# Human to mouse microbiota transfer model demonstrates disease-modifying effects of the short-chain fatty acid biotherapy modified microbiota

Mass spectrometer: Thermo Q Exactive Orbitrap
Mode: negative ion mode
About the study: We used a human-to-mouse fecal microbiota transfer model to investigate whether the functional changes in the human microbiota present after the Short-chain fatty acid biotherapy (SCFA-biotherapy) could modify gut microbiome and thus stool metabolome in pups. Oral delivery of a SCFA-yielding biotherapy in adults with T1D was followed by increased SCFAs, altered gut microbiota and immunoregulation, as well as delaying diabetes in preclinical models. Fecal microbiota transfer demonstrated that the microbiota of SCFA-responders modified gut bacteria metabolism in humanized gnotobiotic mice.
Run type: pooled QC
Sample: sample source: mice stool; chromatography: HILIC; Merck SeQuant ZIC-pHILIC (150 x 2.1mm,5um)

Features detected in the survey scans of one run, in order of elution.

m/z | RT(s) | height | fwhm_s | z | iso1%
450.224 | 302 | 3.0e6 | 7 | - | -
150.097 | 302 | 2.9e6 | 6 | - | -
319.074 | 302 | 2.7e6 | 14 | - | -
381.228 | 302 | 2.7e6 | 14 | - | -
327.180 | 302 | 2.3e6 | 8 | - | -
318.150 | 302 | 2.3e6 | 9 | - | -
289.166 | 302 | 2.3e6 | 6 | - | -
265.145 | 302 | 2.2e6 | 11 | - | -
339.180 | 302 | 2.0e6 | 8 | - | -
392.181 | 302 | 1.9e6 | 9 | - | -
503.249 | 302 | 1.8e6 | 6 | - | -
299.186 | 302 | 1.8e6 | 8 | - | -
260.616 | 302 | 1.8e6 | 6 | - | -
381.192 | 302 | 1.8e6 | 11 | - | -
338.171 | 302 | 1.8e6 | 5 | - | -
215.617 | 302 | 1.8e6 | 5 | - | -
329.197 | 302 | 1.7e6 | 7 | - | -
332.118 | 302 | 1.6e6 | 7 | - | -
639.156 | 302 | 1.6e6 | 19 | - | -
269.127 | 302 | 1.5e6 | 8 | - | -
301.165 | 302 | 1.5e6 | 13 | - | -
276.638 | 302 | 1.5e6 | 7 | - | -
291.109 | 302 | 1.4e6 | 6 | - | -
399.201 | 302 | 1.3e6 | 6 | - | -
435.176 | 302 | 1.3e6 | 5 | - | -
202.595 | 302 | 1.3e6 | 8 | - | -
443.227 | 302 | 1.3e6 | 9 | - | -
265.120 | 302 | 1.3e6 | 9 | - | -
377.087 | 302 | 1.3e6 | 20 | - | -
127.076 | 302 | 1.3e6 | 5 | - | -
244.605 | 302 | 1.2e6 | 5 | - | -
441.212 | 302 | 1.1e6 | 10 | - | -
374.164 | 302 | 1.1e6 | 7 | - | -
174.097 | 302 | 1.1e6 | 9 | - | -
261.114 | 302 | 1.1e6 | 7 | - | -
355.212 | 302 | 9.8e5 | 5 | - | -
371.183 | 302 | 9.5e5 | 5 | - | -
281.115 | 302 | 9.2e5 | 16 | - | -
232.114 | 303 | 2.7e6 | 6 | - | -
379.249 | 303 | 2.5e6 | 12 | - | -
211.098 | 303 | 2.3e6 | 6 | - | -
554.283 | 303 | 2.2e6 | 8 | - | -
201.113 | 303 | 2.0e6 | 11 | - | -
539.249 | 303 | 1.9e6 | 5 | - | -
367.151 | 303 | 1.7e6 | 8 | - | -
236.090 | 303 | 1.7e6 | 6 | - | -
257.176 | 303 | 1.5e6 | 5 | - | -
261.171 | 303 | 1.5e6 | 6 | - | -
237.124 | 303 | 1.4e6 | 16 | - | -
266.127 | 303 | 1.4e6 | 6 | - | -
313.165 | 303 | 1.4e6 | 7 | - | -
294.098 | 303 | 1.4e6 | 38 | - | -
227.104 | 303 | 1.3e6 | 13 | - | -
373.187 | 303 | 1.2e6 | 6 | - | -
312.157 | 303 | 1.2e6 | 6 | - | -
215.111 | 303 | 1.2e6 | 10 | - | -
391.153 | 303 | 1.2e6 | 9 | - | -
317.161 | 303 | 1.2e6 | 6 | - | -
409.259 | 303 | 1.1e6 | 5 | - | -
263.630 | 303 | 1.1e6 | 10 | - | -
418.191 | 303 | 1.0e6 | 5 | - | -
279.123 | 303 | 9.4e5 | 5 | - | -
533.262 | 303 | 8.5e5 | 5 | - | -
299.149 | 304 | 2.2e6 | 20 | - | -
316.187 | 304 | 2.1e6 | 11 | - | -
261.135 | 304 | 1.7e6 | 7 | - | -
465.235 | 304 | 1.4e6 | 8 | - | -
405.158 | 304 | 1.4e6 | 9 | - | -
269.139 | 304 | 1.3e6 | 34 | - | -
187.097 | 304 | 1.3e6 | 7 | - | -
230.159 | 304 | 1.2e6 | 9 | - | -
267.087 | 304 | 9.2e5 | 18 | - | -
390.196 | 304 | 8.4e5 | 5 | - | -
185.106 | 305 | 2.2e6 | 9 | - | -
406.197 | 305 | 8.7e5 | 8 | - | -
440.150 | 305 | 8.7e5 | 9 | - | -
345.168 | 305 | 7.8e5 | 11 | - | -
353.172 | 306 | 2.7e6 | 14 | - | -
371.218 | 306 | 2.5e6 | 8 | - | -
287.150 | 306 | 1.8e6 | 68 | - | -
180.108 | 306 | 1.0e6 | 10 | - | -
426.160 | 306 | 8.5e5 | 7 | - | -
322.129 | 306 | 7.9e5 | 9 | - | -
229.108 | 306 | 6.8e5 | 10 | - | -
289.128 | 306 | 5.7e5 | 8 | - | -
283.119 | 307 | 7.8e5 | 9 | - | -
318.098 | 307 | 7.4e5 | 18 | - | -
263.058 | 307 | 7.4e5 | 9 | - | -
347.136 | 308 | 2.7e6 | 14 | - | -
365.136 | 308 | 1.2e6 | 19 | - | -
309.097 | 308 | 9.0e5 | 15 | - | -
283.082 | 308 | 8.8e5 | 19 | - | -
331.151 | 308 | 7.7e5 | 7 | - | -
216.033 | 308 | 5.5e5 | 15 | - | -
272.113 | 308 | 4.9e5 | 5 | - | -
304.134 | 309 | 1.3e6 | 15 | - | -
269.102 | 309 | 8.7e5 | 19 | - | -
349.092 | 309 | 7.2e5 | 19 | - | -
376.103 | 309 | 6.8e5 | 22 | - | -
387.177 | 309 | 6.0e5 | 11 | - | -
274.130 | 309 | 5.7e5 | 15 | - | -
360.108 | 309 | 5.3e5 | 19 | - | -
399.166 | 309 | 4.9e5 | 10 | - | -
239.103 | 309 | 4.7e5 | 13 | - | -
256.065 | 310 | 2.5e6 | 21 | - | -
293.067 | 310 | 2.1e6 | 22 | - | -
306.098 | 310 | 9.6e5 | 15 | - | -
229.119 | 310 | 8.9e5 | 13 | - | -
339.072 | 310 | 8.6e5 | 13 | - | -
234.077 | 310 | 7.0e5 | 11 | - | -
291.053 | 310 | 6.1e5 | 31 | - | -
206.082 | 310 | 4.9e5 | 9 | - | -
112.989 | 310 | 3.7e5 | 6 | - | -
257.138 | 311 | 2.5e6 | 15 | - | -
254.102 | 311 | 2.3e6 | 20 | - | -
224.093 | 311 | 2.1e6 | 20 | - | -
325.093 | 311 | 1.3e6 | 23 | - | -
372.214 | 311 | 8.6e5 | 13 | - | -
341.087 | 311 | 7.9e5 | 24 | - | -
235.061 | 311 | 6.7e5 | 31 | - | -
335.077 | 311 | 6.0e5 | 10 | - | -
241.108 | 311 | 5.7e5 | 11 | - | -
609.144 | 311 | 5.5e5 | 21 | - | -
313.092 | 311 | 5.2e5 | 30 | - | -
349.002 | 311 | 4.3e5 | 8 | - | -
375.178 | 312 | 2.2e6 | 30 | 1 | 22
238.072 | 312 | 1.3e6 | 31 | - | -
554.140 | 312 | 1.1e6 | 14 | - | -
281.067 | 312 | 8.9e5 | 25 | - | -
367.103 | 312 | 7.3e5 | 24 | - | -
472.350 | 312 | 7.3e5 | 30 | - | -
280.083 | 312 | 6.8e5 | 23 | - | -
322.093 | 312 | 6.4e5 | 25 | - | -
407.147 | 312 | 5.8e5 | 20 | - | -
138.056 | 312 | 5.7e5 | 21 | - | -
235.108 | 312 | 5.5e5 | 22 | - | -
184.098 | 312 | 5.5e5 | 13 | - | -
338.124 | 312 | 5.2e5 | 21 | - | -
465.303 | 312 | 5.2e5 | 23 | - | -
230.139 | 312 | 5.0e5 | 5 | - | -
342.115 | 312 | 5.0e5 | 9 | - | -
315.099 | 312 | 4.9e5 | 14 | - | -
352.104 | 312 | 3.6e5 | 14 | - | -
293.151 | 312 | 2.0e6 | 28 | - | -
208.061 | 312 | 9.1e5 | 25 | - | -
364.104 | 312 | 7.3e5 | 15 | - | -
255.051 | 312 | 6.9e5 | 19 | - | -
201.077 | 312 | 5.8e5 | 23 | - | -
286.093 | 312 | 5.4e5 | 33 | - | -
563.152 | 312 | 4.7e5 | 13 | - | -
279.051 | 312 | 4.2e5 | 33 | - | -
380.135 | 312 | 4.0e5 | 4 | - | -
338.089 | 312 | 3.7e5 | 11 | - | -
491.365 | 312 | 3.2e5 | 5 | - | -
303.090 | 313 | 2.0e6 | 26 | - | -
215.140 | 313 | 1.5e6 | 19 | - | -
378.118 | 313 | 1.3e6 | 23 | - | -
250.072 | 313 | 1.2e6 | 43 | - | -
337.092 | 313 | 1.2e6 | 24 | - | -
304.083 | 313 | 5.1e5 | 19 | - | -
321.061 | 313 | 3.4e5 | 7 | - | -
114.068 | 314 | 1.4e6 | 17 | - | -
209.082 | 314 | 1.2e6 | 25 | - | -
259.130 | 314 | 8.7e5 | 23 | - | -
195.030 | 314 | 7.3e5 | 24 | - | -
394.114 | 314 | 4.9e5 | 18 | - | -
207.066 | 314 | 4.2e5 | 21 | - | -
263.128 | 314 | 3.5e5 | 9 | - | -
297.041 | 315 | 7.8e5 | 26 | - | -
230.148 | 315 | 5.7e5 | 14 | - | -
339.107 | 315 | 5.1e5 | 18 | - | -
222.077 | 315 | 4.7e5 | 25 | - | -
517.353 | 315 | 4.2e5 | 55 | - | -
297.243 | 315 | 3.1e5 | 21 | - | -
295.082 | 316 | 2.0e6 | 38 | - | -
270.097 | 316 | 9.1e5 | 38 | - | -
212.093 | 316 | 7.1e5 | 27 | - | -
380.182 | 316 | 4.9e5 | 25 | - | -
189.113 | 316 | 3.4e5 | 6 | - | -
253.070 | 317 | 2.1e6 | 90 | - | -
183.066 | 317 | 5.2e5 | 18 | - | -
322.142 | 317 | 5.0e5 | 11 | - | -
367.161 | 317 | 4.3e5 | 11 | - | -
188.093 | 317 | 3.7e5 | 15 | - | -
153.056 | 317 | 3.5e5 | 75 | - | -
327.156 | 317 | 3.3e5 | 11 | - | -
131.071 | 318 | 2.2e6 | 32 | - | -
258.085 | 318 | 8.0e5 | 74 | - | -
301.056 | 318 | 7.2e5 | 64 | - | -
192.066 | 318 | 6.5e5 | 27 | - | -
363.145 | 318 | 4.0e5 | 17 | - | -
248.058 | 318 | 4.0e5 | 23 | - | -
245.114 | 318 | 3.7e5 | 33 | - | -
263.071 | 318 | 3.6e5 | 14 | - | -
191.056 | 318 | 3.5e5 | 64 | - | -
287.127 | 318 | 3.1e5 | 11 | - | -
314.172 | 318 | 3.0e5 | 8 | - | -
244.082 | 319 | 1.4e6 | 26 | - | -
302.172 | 319 | 9.0e5 | 25 | - | -
217.108 | 319 | 8.8e5 | 33 | - | -
605.405 | 319 | 8.5e5 | 58 | 1 | 47
262.072 | 319 | 5.5e5 | 29 | - | -
315.071 | 319 | 4.4e5 | 24 | - | -
305.087 | 319 | 3.3e5 | 8 | - | -
326.123 | 319 | 3.2e5 | 10 | - | -
284.267 | 319 | 2.7e5 | 12 | - | -
311.077 | 320 | 1.2e6 | 30 | - | -
285.062 | 320 | 9.1e5 | 25 | - | -
299.056 | 320 | 5.3e5 | 33 | - | -
279.099 | 320 | 4.4e5 | 21 | - | -
252.135 | 320 | 4.4e5 | 22 | - | -
127.076 | 320 | 4.2e5 | 25 | - | -
409.222 | 320 | 3.8e5 | 20 | - | -
183.030 | 320 | 3.1e5 | 10 | - | -
297.097 | 321 | 6.4e5 | 30 | - | -
354.118 | 321 | 3.4e5 | 5 | - | -
198.077 | 322 | 1.2e6 | 77 | - | -
210.077 | 322 | 9.9e5 | 76 | - | -
405.049 | 322 | 8.9e5 | 25 | - | -
180.066 | 322 | 6.0e5 | 25 | - | -
230.103 | 322 | 5.3e5 | 31 | - | -
321.098 | 322 | 4.7e5 | 26 | - | -
303.072 | 322 | 3.3e5 | 55 | - | -
125.900 | 323 | 7.2e5 | 41 | - | -
266.067 | 323 | 5.8e5 | 33 | - | -
324.080 | 323 | 5.1e5 | 56 | - | -
380.099 | 323 | 4.2e5 | 29 | - | -
231.087 | 323 | 3.2e5 | 11 | - | -
396.102 | 323 | 3.1e5 | 6 | - | -
292.118 | 323 | 3.2e5 | 14 | - | -
303.233 | 323 | 3.1e5 | 14 | - | -
250.108 | 323 | 3.0e5 | 26 | - | -
332.182 | 323 | 2.9e5 | 5 | - | -
124.040 | 323 | 2.9e5 | 8 | - | -
319.131 | 324 | 3.9e5 | 38 | - | -
215.103 | 324 | 3.6e5 | 37 | - | -
491.366 | 324 | 3.6e5 | 40 | - | -
273.134 | 324 | 3.2e5 | 52 | - | -
257.114 | 324 | 3.1e5 | 6 | - | -
143.108 | 324 | 2.8e5 | 28 | - | -
363.109 | 324 | 2.8e5 | 9 | - | -
369.118 | 324 | 2.7e5 | 8 | - | -
243.051 | 325 | 6.1e5 | 32 | - | -
307.071 | 325 | 4.2e5 | 25 | - | -
405.159 | 325 | 3.2e5 | 13 | - | -
391.174 | 325 | 3.2e5 | 8 | - | -
190.054 | 326 | 1.6e6 | 65 | - | -
223.109 | 326 | 4.3e5 | 28 | - | -
218.046 | 326 | 3.2e5 | 15 | - | -
90.971 | 326 | 3.1e5 | 27 | - | -
310.128 | 326 | 3.1e5 | 15 | - | -
215.049 | 327 | 1.4e6 | 72 | - | -
256.118 | 327 | 1.2e6 | 73 | - | -
123.902 | 327 | 1.1e6 | 36 | - | -
260.114 | 327 | 7.6e5 | 35 | - | -
501.357 | 327 | 3.6e5 | 50 | - | -
202.018 | 327 | 3.2e5 | 25 | - | -
206.082 | 327 | 2.9e5 | 12 | - | -
279.123 | 327 | 2.8e5 | 10 | - | -
457.335 | 327 | 2.7e5 | 15 | - | -
459.375 | 328 | 5.5e5 | 57 | - | -
143.071 | 328 | 5.1e5 | 57 | - | -
392.288 | 328 | 3.3e5 | 25 | - | -
388.172 | 328 | 2.8e5 | 7 | - | -
225.161 | 329 | 4.0e5 | 22 | - | -
342.167 | 329 | 3.0e5 | 6 | - | -
161.045 | 329 | 2.9e5 | 17 | - | -
103.040 | 330 | 5.9e5 | 32 | - | -
295.227 | 330 | 2.9e5 | 8 | - | -
166.054 | 331 | 1.1e6 | 135 | - | -
96.970 | 333 | 3.4e5 | 61 | - | -
298.116 | 333 | 3.2e5 | 30 | - | -
281.126 | 334 | 3.3e5 | 55 | - | -
138.019 | 337 | 3.2e5 | 25 | - | -
329.183 | 338 | 3.0e5 | 24 | - | -
183.049 | 338 | 2.7e5 | 6 | - | -
250.659 | 339 | 3.1e5 | 22 | - | -
202.108 | 340 | 2.7e5 | 15 | - | -
309.146 | 342 | 2.7e5 | 8 | - | -
345.228 | 342 | 4.2e5 | 24 | - | -
235.118 | 343 | 3.0e5 | 5 | - | -
637.308 | 344 | 3.9e5 | 22 | - | -
344.216 | 345 | 3.6e5 | 17 | - | -
540.255 | 345 | 3.4e5 | 24 | - | -
183.102 | 345 | 2.9e5 | 15 | - | -
187.097 | 345 | 2.8e5 | 25 | - | -
305.126 | 346 | 7.9e5 | 23 | 2 | 36
597.145 | 347 | 5.7e5 | 54 | - | -
425.218 | 347 | 3.3e5 | 27 | - | -
364.104 | 348 | 3.5e5 | 23 | - | -
331.151 | 348 | 3.4e5 | 13 | - | -
222.088 | 348 | 2.7e5 | 96 | - | -
298.069 | 349 | 5.2e5 | 26 | - | -
332.114 | 349 | 3.1e5 | 18 | - | -
329.183 | 349 | 2.9e5 | 25 | - | -
457.335 | 349 | 2.9e5 | 21 | - | -
229.156 | 350 | 1.5e6 | 12 | - | -
295.609 | 350 | 8.6e5 | 11 | - | -
203.129 | 350 | 6.3e5 | 11 | - | -
300.193 | 350 | 4.2e5 | 12 | - | -
330.203 | 350 | 3.4e5 | 18 | - | -
241.119 | 350 | 3.1e5 | 26 | - | -
393.190 | 350 | 2.9e5 | 34 | - | -
346.094 | 350 | 2.8e5 | 5 | - | -
115.076 | 351 | 9.1e5 | 6 | - | -
267.123 | 351 | 8.2e5 | 58 | - | -
225.113 | 351 | 8.1e5 | 14 | - | -
334.093 | 351 | 4.4e5 | 23 | - | -
335.125 | 351 | 3.7e5 | 13 | - | -
354.119 | 351 | 3.6e5 | 27 | - | -
274.130 | 351 | 3.3e5 | 43 | - | -
175.097 | 351 | 3.2e5 | 28 | - | -
211.097 | 351 | 2.9e5 | 37 | - | -
361.140 | 351 | 2.8e5 | 8 | - | -
301.073 | 351 | 2.8e5 | 10 | - | -
243.088 | 352 | 6.8e5 | 25 | - | -
389.193 | 352 | 4.6e5 | 13 | - | -
315.099 | 352 | 4.2e5 | 24 | - | -
232.062 | 352 | 4.1e5 | 18 | - | -
221.028 | 352 | 3.6e5 | 25 | - | -
149.061 | 352 | 3.5e5 | 20 | - | -
595.243 | 352 | 3.2e5 | 25 | - | -
197.082 | 352 | 3.2e5 | 25 | - | -
168.066 | 352 | 3.1e5 | 106 | - | -
327.105 | 352 | 3.0e5 | 14 | - | -
362.124 | 352 | 2.8e5 | 21 | - | -
218.046 | 352 | 2.8e5 | 21 | - | -
129.056 | 352 | 2.5e6 | 14 | - | -
381.191 | 352 | 4.4e5 | 22 | - | -
248.058 | 352 | 3.9e5 | 34 | - | -
216.033 | 352 | 3.7e5 | 17 | - | -
379.249 | 352 | 3.1e5 | 32 | - | -
269.115 | 352 | 3.0e5 | 33 | - | -
343.151 | 352 | 2.8e5 | 18 | - | -
250.108 | 352 | 2.8e5 | 10 | - | -
335.077 | 352 | 2.8e5 | 21 | - | -
237.060 | 352 | 2.8e5 | 16 | - | -
351.217 | 352 | 2.7e5 | 23 | - | -
256.065 | 353 | 1.4e6 | 10 | - | -
297.146 | 353 | 5.4e5 | 13 | - | -
287.023 | 353 | 3.2e5 | 34 | - | -
301.092 | 353 | 3.1e5 | 61 | - | -
316.187 | 353 | 3.0e5 | 6 | - | -
380.182 | 353 | 3.0e5 | 6 | - | -
361.161 | 353 | 2.8e5 | 13 | - | -
297.061 | 354 | 4.8e5 | 33 | - | -
137.061 | 354 | 4.7e5 | 34 | - | -
359.125 | 354 | 3.2e5 | 10 | - | -
243.124 | 355 | 1.9e6 | 45 | 1 | 16
267.051 | 355 | 1.3e6 | 81 | - | -
288.155 | 355 | 5.6e5 | 66 | - | -
183.049 | 355 | 5.2e5 | 10 | - | -
121.058 | 355 | 5.2e5 | 32 | - | -
322.129 | 355 | 4.5e5 | 19 | - | -
285.097 | 355 | 4.2e5 | 28 | - | -
141.056 | 355 | 4.0e5 | 6 | - | -
203.092 | 355 | 2.8e5 | 60 | - | -
213.088 | 356 | 3.7e5 | 19 | - | -
298.141 | 356 | 3.4e5 | 27 | - | -
206.046 | 356 | 3.3e5 | 11 | - | -
298.092 | 356 | 3.1e5 | 32 | - | -
312.108 | 357 | 4.4e5 | 27 | - | -
182.082 | 357 | 2.9e5 | 21 | - | -
164.071 | 357 | 2.9e5 | 15 | - | -
136.040 | 357 | 2.8e5 | 12 | - | -
165.055 | 358 | 2.3e6 | 24 | - | -
307.072 | 358 | 6.2e5 | 21 | - | -
265.092 | 358 | 5.9e5 | 36 | - | -
189.077 | 358 | 5.4e5 | 55 | - | -
182.028 | 358 | 3.9e5 | 12 | - | -
202.108 | 358 | 3.6e5 | 30 | - | -
283.062 | 358 | 3.2e5 | 68 | - | -
161.045 | 358 | 3.1e5 | 97 | - | -
237.040 | 359 | 1.6e6 | 44 | - | -
343.103 | 359 | 7.4e5 | 76 | - | -
153.019 | 359 | 4.1e5 | 71 | - | -
287.127 | 359 | 3.2e5 | 50 | - | -
174.986 | 360 | 5.8e5 | 21 | - | -
283.095 | 360 | 2.9e5 | 13 | - | -
231.087 | 360 | 2.7e5 | 50 | - | -
331.151 | 360 | 2.7e5 | 40 | - | -
279.135 | 361 | 2.9e5 | 15 | - | -
113.989 | 362 | 5.9e5 | 20 | - | -
255.067 | 362 | 5.6e5 | 26 | - | -
258.144 | 362 | 3.9e5 | 43 | - | -
368.135 | 362 | 2.7e5 | 14 | - | -
308.077 | 362 | 3.7e5 | 23 | - | -
337.140 | 362 | 2.9e5 | 16 | - | -
267.030 | 363 | 1.2e6 | 65 | - | -
102.064 | 363 | 4.7e5 | 24 | - | -
247.082 | 363 | 3.8e5 | 24 | - | -
141.056 | 363 | 2.9e5 | 31 | - | -
232.119 | 363 | 2.7e5 | 35 | - | -
170.082 | 365 | 3.8e5 | 57 | - | -
188.093 | 366 | 4.0e5 | 74 | - | -
215.103 | 368 | 3.4e5 | 35 | - | -
144.975 | 369 | 8.6e5 | 121 | - | -
269.015 | 369 | 3.3e5 | 14 | - | -
290.637 | 370 | 5.6e5 | 25 | - | -
565.282 | 371 | 2.9e5 | 26 | - | -
